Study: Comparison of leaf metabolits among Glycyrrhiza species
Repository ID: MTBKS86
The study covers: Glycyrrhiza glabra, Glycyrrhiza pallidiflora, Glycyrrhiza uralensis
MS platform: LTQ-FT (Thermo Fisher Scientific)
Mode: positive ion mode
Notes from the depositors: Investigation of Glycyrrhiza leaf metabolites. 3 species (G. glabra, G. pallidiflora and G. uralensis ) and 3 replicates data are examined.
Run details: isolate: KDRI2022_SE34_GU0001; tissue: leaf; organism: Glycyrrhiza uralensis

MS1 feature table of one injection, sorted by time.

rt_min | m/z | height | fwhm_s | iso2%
5.04 | 609.290 | 1.6e6 | 11 | -
5.25 | 609.281 | 1.4e5 | 25 | 7
5.64 | 710.655 | 1.6e5 | 12 | 81
5.66 | 544.730 | 1.4e5 | 14 | -
5.69 | 290.847 | 2.5e5 | 14 | -
5.69 | 626.693 | 2.1e5 | 14 | 53
5.69 | 542.732 | 2.0e5 | 14 | -
5.69 | 458.770 | 1.8e5 | 14 | -
5.71 | 374.809 | 2.9e5 | 14 | -
5.71 | 460.768 | 1.0e5 | 10 | -
5.71 | 206.886 | 9.9e4 | 15 | -
6.10 | 564.214 | 2.6e5 | 9 | -
6.10 | 439.143 | 1.4e5 | 11 | -
6.10 | 490.177 | 1.3e5 | 9 | -
6.10 | 455.116 | 1.3e5 | 9 | -
6.14 | 504.193 | 1.8e5 | 11 | -
6.18 | 374.166 | 1.0e5 | 15 | -
6.32 | 527.159 | 2.3e5 | 8 | -
6.32 | 522.203 | 2.2e5 | 13 | -
6.35 | 519.178 | 1.3e5 | 6 | -
6.42 | 360.150 | 6.1e5 | 18 | 3
6.42 | 325.113 | 2.5e5 | 10 | -
6.42 | 1044.384 | 1.7e5 | 15 | 14
6.42 | 360.141 | 1.5e5 | 17 | -
6.45 | 702.267 | 3.2e5 | 18 | 7
6.45 | 365.106 | 3.1e5 | 24 | 2
6.45 | 381.080 | 1.6e5 | 20 | 7
6.48 | 707.222 | 3.2e5 | 20 | 7
6.51 | 458.187 | 1.1e5 | 8 | -
6.57 | 264.072 | 2.4e5 | 12 | -
6.59 | 623.215 | 1.9e5 | 10 | -
6.59 | 628.170 | 1.7e5 | 10 | 8
6.68 | 275.103 | 1.4e5 | 6 | -
6.79 | 471.096 | 2.5e5 | 10 | -
6.85 | 242.087 | 1.1e5 | 16 | -
6.88 | 457.117 | 1.4e5 | 8 | -
7.05 | 662.215 | 6.3e5 | 7 | 6
7.05 | 667.170 | 2.4e5 | 9 | -
7.05 | 624.235 | 1.4e5 | 7 | -
7.22 | 376.038 | 1.5e5 | 49 | 85
8.50 | 378.035 | 1.0e5 | 186 | 35
9.68 | 664.117 | 1.2e5 | 5 | -
9.78 | 376.038 | 1.1e5 | 88 | -
11.61 | 376.038 | 1.1e5 | 54 | -
11.88 | 376.038 | 1.1e5 | 21 | -
12.68 | 376.038 | 1.1e5 | 46 | -
13.56 | 321.100 | 1.0e5 | 6 | -
13.56 | 641.191 | 9.9e4 | 9 | 6
14.20 | 376.038 | 1.3e5 | 109 | -
15.45 | 611.140 | 1.2e5 | 12 | 5
16.96 | 376.038 | 1.4e5 | 158 | -
17.64 | 395.059 | 1.3e5 | 51 | -
17.77 | 376.038 | 1.6e5 | 47 | -
18.07 | 595.145 | 2.4e5 | 29 | 7
19.02 | 767.129 | 1.4e5 | 21 | 8
19.05 | 395.059 | 1.8e5 | 25 | -
19.30 | 376.038 | 1.5e5 | 82 | -
19.66 | 376.038 | 1.5e5 | 42 | -
19.69 | 347.131 | 1.1e5 | 14 | -
20.59 | 395.059 | 2.3e5 | 20 | 3
20.63 | 376.038 | 1.6e5 | 61 | -
20.71 | 390.103 | 1.5e5 | 19 | -
20.86 | 205.096 | 1.1e5 | 11 | -
20.86 | 577.167 | 1.0e5 | 12 | -
20.93 | 205.097 | 1.7e5 | 11 | -
20.96 | 573.266 | 1.6e5 | 9 | -
21.19 | 376.038 | 1.6e5 | 24 | 3
21.90 | 323.074 | 2.1e5 | 17 | -
21.90 | 623.159 | 1.8e5 | 13 | 6
21.90 | 318.118 | 1.1e5 | 13 | -
21.97 | 579.150 | 6.5e5 | 20 | 6
22.15 | 613.177 | 3.8e5 | 14 | 6
22.15 | 635.159 | 1.5e5 | 14 | 4
22.15 | 727.209 | 1.2e5 | 10 | 8
22.25 | 376.038 | 1.7e5 | 48 | -
22.31 | 729.152 | 2.4e5 | 12 | 6
22.31 | 378.035 | 1.6e5 | 550 | -
22.31 | 735.139 | 1.3e5 | 20 | 11
22.31 | 379.064 | 1.2e5 | 29 | -
22.31 | 235.181 | 1.1e5 | 104 | -
22.34 | 374.108 | 1.1e5 | 18 | -
22.81 | 403.158 | 1.4e5 | 10 | -
22.81 | 398.202 | 1.4e5 | 10 | -
22.95 | 773.215 | 4.7e5 | 9 | 11
22.95 | 795.197 | 1.4e5 | 9 | 7
23.11 | 627.156 | 3.6e5 | 12 | 3
23.16 | 579.150 | 9.9e4 | 19 | 9
23.31 | 344.134 | 4.1e5 | 12 | 2
23.33 | 349.090 | 3.4e5 | 14 | -
23.33 | 670.235 | 1.3e5 | 8 | -
23.33 | 675.190 | 1.2e5 | 11 | 8
23.42 | 439.218 | 1.4e5 | 7 | -
23.42 | 456.244 | 1.2e5 | 9 | -
23.45 | 461.200 | 1.3e5 | 10 | -
23.49 | 597.182 | 2.0e5 | 11 | 5
23.49 | 376.038 | 1.7e5 | 22 | -
23.49 | 619.164 | 1.5e5 | 11 | 5
23.58 | 611.161 | 3.5e5 | 11 | 5
23.71 | 433.134 | 1.1e5 | 11 | -
23.73 | 376.038 | 1.9e5 | 20 | -
23.73 | 378.035 | 1.6e5 | 53 | -
23.73 | 867.215 | 1.0e5 | 22 | 15
23.76 | 373.113 | 2.5e5 | 13 | -
23.89 | 757.220 | 1.5e5 | 9 | -
23.95 | 420.187 | 2.3e5 | 11 | -
23.95 | 565.156 | 1.1e5 | 17 | -
23.98 | 583.166 | 7.8e5 | 19 | 4
23.98 | 376.038 | 1.8e5 | 22 | -
23.98 | 583.143 | 1.1e5 | 22 | -
24.01 | 605.148 | 2.7e5 | 22 | 4
24.16 | 291.086 | 1.4e5 | 16 | -
24.25 | 713.157 | 1.4e6 | 12 | 6
24.25 | 735.139 | 2.6e5 | 12 | 9
24.25 | 713.123 | 2.5e5 | 12 | 6
24.25 | 713.143 | 2.1e5 | 13 | -
24.25 | 235.181 | 1.1e5 | 60 | -
24.38 | 406.207 | 1.1e5 | 11 | -
24.41 | 411.163 | 1.4e5 | 10 | -
24.46 | 235.181 | 1.0e5 | 36 | -
24.56 | 757.219 | 2.6e5 | 10 | -
24.69 | 595.166 | 1.9e5 | 12 | 5
24.76 | 374.145 | 1.9e5 | 14 | -
24.76 | 379.100 | 1.4e5 | 12 | -
24.76 | 611.161 | 1.2e5 | 10 | -
24.88 | 376.038 | 2.0e5 | 90 | 81
24.93 | 307.093 | 1.2e5 | 30 | -
25.03 | 581.150 | 1.0e5 | 10 | -
25.19 | 411.163 | 4.8e5 | 10 | -
25.19 | 406.207 | 4.5e5 | 7 | -
25.19 | 1005.323 | 1.5e5 | 8 | 21
25.19 | 794.382 | 1.4e5 | 7 | -
25.19 | 799.337 | 1.1e5 | 8 | -
25.19 | 411.151 | 1.0e5 | 10 | -
25.19 | 235.181 | 1.0e5 | 6 | -
25.22 | 617.148 | 3.2e5 | 14 | 5
25.24 | 595.166 | 2.7e6 | 13 | 5
25.24 | 595.143 | 5.5e5 | 11 | 4
25.24 | 1189.325 | 2.0e5 | 8 | 22
25.24 | 1211.307 | 1.4e5 | 11 | 24
25.24 | 596.160 | 1.2e5 | 10 | -
25.26 | 235.181 | 1.2e5 | 50 | -
25.38 | 400.218 | 3.7e5 | 12 | -
25.38 | 405.173 | 3.3e5 | 12 | -
25.38 | 782.402 | 2.1e5 | 9 | 8
25.38 | 787.358 | 1.5e5 | 9 | -
25.60 | 581.151 | 1.2e6 | 15 | 4
25.60 | 603.133 | 2.1e5 | 13 | 5
25.63 | 581.128 | 1.9e5 | 13 | 4
25.77 | 376.038 | 1.7e5 | 13 | -
25.80 | 235.181 | 9.9e4 | 18 | -
26.00 | 497.200 | 1.6e5 | 11 | -
26.00 | 492.244 | 1.6e5 | 11 | -
26.19 | 697.162 | 9.5e5 | 11 | 8
26.19 | 719.144 | 2.2e5 | 14 | 11
26.19 | 697.129 | 1.7e5 | 11 | 12
26.19 | 451.124 | 9.9e4 | 13 | -
26.19 | 235.181 | 9.9e4 | 6 | -
26.57 | 235.181 | 1.1e5 | 69 | -
26.67 | 565.156 | 6.6e5 | 10 | 4
26.67 | 565.134 | 1.2e5 | 10 | -
26.69 | 587.137 | 1.5e5 | 10 | 4
27.18 | 587.138 | 7.1e5 | 21 | -
27.20 | 1151.287 | 2.3e5 | 17 | -
27.20 | 584.129 | 1.7e5 | 18 | -
27.25 | 282.578 | 2.4e5 | 12 | -
27.25 | 282.576 | 1.5e5 | 12 | -
27.27 | 565.155 | 6.1e6 | 12 | 5
27.27 | 565.134 | 1.4e6 | 12 | 4
27.27 | 1129.305 | 5.5e5 | 12 | 21
27.27 | 282.572 | 4.0e5 | 12 | -
27.29 | 282.580 | 2.5e5 | 8 | -
27.29 | 282.582 | 1.3e5 | 8 | -
27.29 | 235.181 | 1.2e5 | 42 | -
27.34 | 587.129 | 1.1e5 | 19 | -
27.36 | 584.631 | 1.2e5 | 17 | -
27.36 | 587.114 | 9.9e4 | 19 | -
27.53 | 393.176 | 1.0e5 | 11 | -
27.53 | 415.158 | 1.0e5 | 12 | -
27.58 | 627.156 | 2.0e5 | 11 | 3
27.61 | 681.167 | 3.6e5 | 12 | 7
27.61 | 376.038 | 1.9e5 | 117 | -
27.63 | 412.218 | 1.5e5 | 11 | -
27.63 | 417.173 | 1.1e5 | 11 | -
27.68 | 355.103 | 1.5e5 | 12 | -
27.86 | 667.151 | 1.0e5 | 10 | 4
27.91 | 235.181 | 1.2e5 | 11 | -
27.91 | 410.202 | 1.0e5 | 13 | 9
27.95 | 681.167 | 3.6e5 | 11 | 6
27.95 | 847.252 | 3.0e5 | 9 | 10
27.95 | 869.234 | 1.3e5 | 9 | -
28.02 | 235.181 | 1.1e5 | 47 | -
28.05 | 565.156 | 7.3e5 | 13 | 4
28.05 | 627.156 | 4.7e5 | 13 | 4
28.05 | 649.138 | 1.0e5 | 11 | -
28.07 | 587.137 | 1.8e5 | 11 | -
28.07 | 565.134 | 1.3e5 | 11 | -
28.14 | 393.176 | 1.3e5 | 12 | -
28.17 | 410.202 | 1.6e5 | 9 | -
28.17 | 415.158 | 1.2e5 | 12 | -
28.20 | 235.181 | 1.1e5 | 7 | -
